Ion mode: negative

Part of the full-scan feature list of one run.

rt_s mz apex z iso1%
3 130.889 4.1e0 - -
5 206.974 2.0e1 - -
6 145.931 1.4e1 - -
6 151.922 6.1e0 - -
7 429.803 5.1e0 - -
8 128.928 4.1e0 - -
8 117.932 6.9e0 - -
8 296.850 4.1e0 - -
8 163.921 2.0e0 - -
9 336.853 4.0e0 - -
9 151.904 2.0e0 - -
9 105.936 5.1e0 - -
9 101.943 5.1e0 - -
9 344.883 3.0e0 - -
10 173.871 1.7e1 - -
10 162.984 1.6e1 - -
10 159.893 6.2e0 - -
10 218.872 6.1e0 - -
10 158.891 4.1e0 - -
10 152.892 3.0e0 - -
10 611.719 3.0e0 - -
11 100.934 6.1e0 - -
11 658.618 2.0e0 - -
11 180.896 6.1e0 - -
12 543.803 2.0e0 - -
13 118.992 5.1e0 - -
13 159.889 4.1e0 - -
13 140.900 3.0e0 - -
14 103.919 1.1e1 - -
14 134.987 1.1e1 - -
14 424.778 8.1e0 - -
14 117.934 3.0e0 - -
14 115.920 6.9e0 - -
15 183.014 1.5e1 - -
15 162.986 1.6e1 - -
19 146.939 2.0e1 - -
19 173.872 1.4e1 - -
20 118.946 4.1e0 - -
20 105.937 6.1e0 - -
21 160.885 7.1e0 - -
22 112.987 5.1e0 - -
23 352.868 1.0e1 - -
23 101.940 5.1e0 - -
24 129.883 6.1e0 - -
24 115.915 6.1e0 - -
25 162.890 1.6e1 - -
25 352.856 9.5e0 - -
25 162.981 1.6e1 - -
25 134.989 1.3e1 - -
25 160.887 5.1e0 - -
25 343.780 2.0e0 - -
26 183.017 1.6e1 - -
26 323.889 3.0e0 - -
26 146.935 1.4e1 - -
27 176.857 3.0e0 - -
27 103.918 1.0e1 - -
28 353.860 3.0e0 - -
29 138.015 3.0e0 - -
29 152.898 6.4e0 - -
30 180.899 6.1e0 - -
30 388.817 3.0e0 - -
30 162.896 1.0e1 - -
30 142.940 2.0e0 - -
31 146.944 1.9e1 - -
31 352.853 8.1e0 - -
31 159.888 5.3e0 - -
32 178.976 8.1e0 - -
32 162.982 1.3e1 - -
32 262.862 1.1e1 - -
32 100.935 4.8e0 - -
34 101.943 5.1e0 - -
35 162.894 1.3e1 - -
35 134.990 1.2e1 - -
35 216.868 5.1e0 - -
36 229.015 4.1e0 - -
37 174.874 1.0e1 - -
37 537.686 3.0e0 - -
37 245.797 2.0e0 - -
38 541.712 4.1e0 - -
39 180.845 3.0e0 - -
39 206.975 2.2e1 - -
39 173.873 1.3e1 - -
39 217.865 1.0e1 - -
39 307.854 4.1e0 - -
39 138.010 3.0e0 - -
40 178.973 1.5e1 - -
40 190.927 2.1e1 - -
41 116.927 2.4e1 - -
41 352.854 1.1e1 - -
43 876.798 2.4e1 - -
43 118.962 8.1e0 - -
43 1071.832 2.6e1 - -
43 534.866 2.3e1 - -
43 520.897 2.2e1 - -
43 1187.818 1.9e1 - -
44 102.989 2.9e1 - -
44 874.810 2.4e1 - -
44 771.802 2.0e1 - -
44 146.959 2.0e1 - -
45 360.941 1.8e1 - -
52 836.651 2.1e1 - -
52 310.976 2.2e1 - -
53 371.801 1.4e1 - -
54 153.999 2.7e1 - -
54 564.790 2.4e1 - -
54 362.722 3.3e1 - -
56 1396.199 3.4e1 - -
56 451.964 3.3e1 - -
57 1270.058 3.2e1 - -
58 495.973 3.5e1 - -
58 571.974 2.8e1 - -
59 745.874 2.0e1 - -
59 333.057 3.5e1 - -
59 360.720 3.4e1 - -
59 785.812 3.4e1 - -
59 103.923 1.3e1 - -
60 504.749 3.6e1 - -
60 627.924 2.7e1 - -
60 345.825 2.2e1 - -
60 137.008 3.7e1 - -
60 342.116 3.6e1 - -
60 224.808 3.1e1 - -
60 173.007 2.8e1 - -
60 542.698 2.4e1 - -
61 248.853 3.0e1 - -
61 798.795 1.9e1 - -
61 479.005 1.9e1 - -
61 519.705 3.1e1 - -
62 142.997 3.0e1 - -
62 261.069 2.0e1 - -
62 712.924 1.7e1 - -
62 589.972 2.1e1 - -
63 179.057 2.9e1 - -
63 628.919 1.9e1 - -
63 249.843 1.0e1 - -
63 129.023 9.1e0 - -
63 286.808 3.5e1 - -
63 143.000 3.4e1 - -
63 288.807 1.4e1 - -
64 116.928 3.0e1 - -
64 617.954 2.0e1 - -
64 926.961 3.6e1 - -
64 323.885 2.9e1 - -
64 614.939 1.3e1 - -
64 345.837 1.3e1 - -
64 112.990 1.0e1 - -
65 526.920 3.5e1 - -
65 795.019 1.2e1 - -
65 134.862 1.1e1 - -
65 186.855 8.8e0 - -
65 798.770 1.5e1 - -
65 564.883 1.2e1 - -
66 342.122 2.3e1 - -
66 639.100 8.1e0 - -
67 606.078 2.9e1 - -
67 611.144 2.3e1 - -
67 662.858 1.8e1 - -
67 624.885 8.2e0 - -
67 286.813 2.5e1 - -
67 132.869 1.1e1 - -
68 643.169 2.0e1 - -
68 421.874 5.1e0 - -
69 209.061 5.1e0 - -
69 152.899 2.8e1 - -
69 134.867 1.3e1 - -
70 188.998 9.2e0 - -
70 566.160 2.7e1 - -
70 173.012 1.7e1 - -
71 179.051 2.2e1 - -
71 539.137 1.0e1 - -
71 261.069 1.0e1 - -
72 325.909 1.4e1 - -
72 186.858 7.1e0 - -
72 288.066 2.0e1 - -
73 457.967 2.1e1 - -
73 142.996 3.6e1 - -
73 346.028 1.4e1 - -
73 371.942 6.9e0 - -
74 143.000 3.7e1 - -
74 360.990 2.1e1 - -
74 620.038 1.9e1 - -
74 620.025 1.8e1 - -
74 112.987 1.6e1 - -
74 128.035 1.5e1 - -
74 209.888 9.7e0 - -
74 145.017 8.1e0 - -
74 129.027 7.1e0 - -
74 649.129 5.0e0 - -
75 644.166 2.0e1 - -
75 338.066 1.4e1 - -
75 254.076 3.2e1 - -
75 611.150 2.4e1 - -
75 168.894 6.1e0 - -
76 604.052 1.0e1 - -
76 103.923 7.0e0 - -
76 158.933 6.0e0 - -
77 255.058 6.0e0 - -
77 111.006 4.2e0 - -
78 323.034 7.1e0 - -
78 618.966 5.1e0 - -
78 458.972 8.1e0 - -
79 610.862 1.1e1 - -
79 505.979 1.0e1 - -
79 116.075 7.1e0 - -
79 503.161 2.9e1 - -
79 378.035 1.2e1 - -
79 102.951 7.4e0 - -
80 116.929 2.7e1 - -
80 314.998 1.6e1 - -
80 554.901 1.0e1 - -
81 611.129 3.3e1 - -
82 144.962 1.3e1 - -
82 391.994 6.1e0 - -
83 103.922 6.1e0 - -
83 186.862 5.1e0 - -
84 496.836 4.1e0 - -
85 426.029 1.3e1 - -
85 459.996 7.7e0 - -
85 565.041 3.3e1 - -
85 338.072 3.0e1 - -
85 341.104 2.2e1 - -
85 441.991 1.6e1 - -
85 458.932 1.4e1 - -
85 764.027 1.3e1 - -
85 428.011 1.3e1 - -
85 437.038 8.1e0 - -
85 145.012 5.1e0 - -
86 145.061 8.9e0 - -
86 554.930 7.1e0 - -
86 160.009 2.9e1 - -
86 152.898 1.7e1 - -
86 102.951 1.2e1 - -
86 969.138 6.1e0 - -
87 361.997 3.2e1 - -
87 704.038 2.3e1 - -
87 153.069 1.2e1 - -
87 307.987 1.2e1 - -
87 381.974 7.1e0 - -
87 509.873 6.1e0 - -
87 683.104 3.0e0 - -
87 711.045 6.1e0 - -
88 652.121 1.6e1 - -
88 363.999 1.1e1 - -
88 842.949 6.1e0 - -
88 354.062 2.6e1 - -
88 199.073 6.1e0 - -
88 817.985 6.1e0 - -
89 637.112 3.5e1 - -
89 167.053 1.2e1 - -
89 819.989 6.1e0 - -
89 112.994 5.1e0 - -
90 146.042 1.3e1 - -
90 135.058 1.3e1 - -
90 970.189 1.3e1 - -
90 653.113 1.1e1 - -
90 721.002 1.0e1 - -
90 494.912 9.1e0 - -
90 433.949 9.1e0 - -
90 180.048 6.1e0 - -
90 310.044 8.1e0 - -
90 693.098 4.1e0 - -
91 969.185 3.0e1 - -
91 578.003 1.7e1 - -
91 812.998 1.5e1 - -
91 913.284 9.1e0 - -
92 760.051 2.5e1 - -
92 438.048 2.3e1 - -
92 662.093 2.2e1 - -
92 160.891 7.1e0 - -
92 456.958 1.0e1 - -
92 762.040 1.0e1 - -
92 798.027 9.1e0 - -
93 593.972 1.1e1 - -
93 565.035 2.4e1 - -
94 111.012 2.0e1 - -
95 649.101 1.0e1 - -
95 162.900 8.3e0 - -
95 159.894 8.1e0 - -
95 111.008 2.5e1 - -
96 247.852 1.4e1 - -
96 440.034 6.1e0 - -
96 621.019 4.1e0 - -
96 422.027 2.1e1 - -
96 104.925 5.1e0 - -
97 116.928 3.0e1 - -
97 612.140 3.0e1 - -
97 103.924 1.2e1 - -
97 127.957 3.0e0 - -
98 152.899 1.8e1 - -
98 151.893 4.7e0 - -
98 268.828 5.1e0 - -
99 306.079 1.5e1 - -
99 372.047 1.0e1 - -
99 762.038 6.1e0 - -
100 100.932 7.1e0 - -
100 132.868 4.1e0 - -
100 126.949 1.6e1 - -
101 170.940 1.6e1 - -
101 134.871 5.1e0 - -
101 196.955 1.5e1 - -
101 221.900 9.8e0 - -
102 388.999 8.1e0 - -
102 128.036 3.5e1 - -
102 445.952 1.5e1 - -
103 115.006 2.7e1 - -
103 215.931 7.1e0 - -
104 284.939 1.5e1 - -
104 266.890 9.7e0 - -
106 102.953 1.1e1 - -
106 117.931 7.1e0 - -
107 306.078 1.9e1 - -
107 111.010 6.1e0 - -
107 631.169 3.2e1 - -
108 142.946 3.0e0 - -
108 1045.313 2.3e1 - -
109 429.038 9.1e0 - -
109 206.970 7.1e0 - -
109 247.856 7.1e0 - -
110 183.018 1.4e1 - -
110 103.923 1.0e1 - -
111 162.895 9.0e0 - -
112 331.954 7.6e0 - -
112 152.897 1.0e1 - -
112 174.875 4.1e0 - -
113 376.041 2.0e1 - -
113 172.955 1.7e1 - -
113 158.890 6.1e0 - -
113 651.107 3.4e1 - -
113 703.019 2.2e1 - -
113 765.220 2.1e1 - -
113 151.044 6.8e0 - -
113 660.028 5.1e0 - -
114 669.045 3.3e1 - -
114 593.126 2.2e1 - -
114 663.061 1.9e1 - -
114 669.203 9.2e0 - -
114 900.081 4.1e0 - -
114 183.011 1.2e1 - -
114 117.021 1.0e1 - -
115 178.046 9.1e0 - -
115 100.041 1.0e1 - -
116 161.041 9.1e0 - -
116 116.927 3.1e1 - -
116 565.034 1.1e1 - -
116 435.011 3.0e0 - -
118 178.049 3.4e1 - -
118 911.253 2.0e1 - -
118 220.064 1.2e1 - -
118 145.934 8.4e0 - -
118 162.990 7.1e0 - -
119 186.018 1.3e1 - -
119 740.226 4.1e0 - -
120 179.055 1.3e1 - -
121 1007.286 2.6e1 - -
121 1080.365 1.0e1 - -
121 664.061 1.9e1 - -
121 635.077 9.1e0 - -
122 146.943 8.1e0 - -
122 936.285 5.8e0 - -
122 620.017 1.4e1 - -
123 173.872 1.1e1 - -
123 162.053 9.1e0 - -
123 911.266 8.1e0 - -
123 134.053 8.1e0 - -
123 229.018 7.1e0 - -
123 116.930 2.9e1 - -
123 779.252 1.6e1 - -
123 183.015 1.1e1 - -
124 306.081 1.5e1 - -
124 160.895 5.6e0 - -
124 540.086 4.1e0 - -
124 1079.320 3.3e1 - -
125 178.980 6.1e0 - -
125 173.868 4.1e0 - -
126 1233.373 2.7e1 - -
126 117.928 7.1e0 - -
126 1241.388 6.8e0 - -
126 161.044 2.4e1 - -
126 1232.361 2.1e1 - -
126 1151.320 9.1e0 - -
126 206.978 8.0e0 - -
126 134.874 6.1e0 - -
127 1385.413 2.9e1 2 85
127 582.167 1.0e1 - -
127 102.948 2.2e1 - -
127 218.865 4.1e0 - -
127 1281.339 3.0e0 - -
127 161.889 3.0e0 - -
128 1323.395 8.1e0 - -
128 1466.938 8.1e0 - -
128 161.899 6.1e0 - -
128 100.932 5.1e0 - -
129 1080.308 6.1e0 - -
129 1386.920 6.1e0 - -
129 164.894 1.1e1 - -
129 1386.966 5.1e0 - -
130 685.197 2.0e1 - -
130 565.043 1.2e1 - -
130 159.894 5.1e0 - -
131 119.036 7.1e0 - -
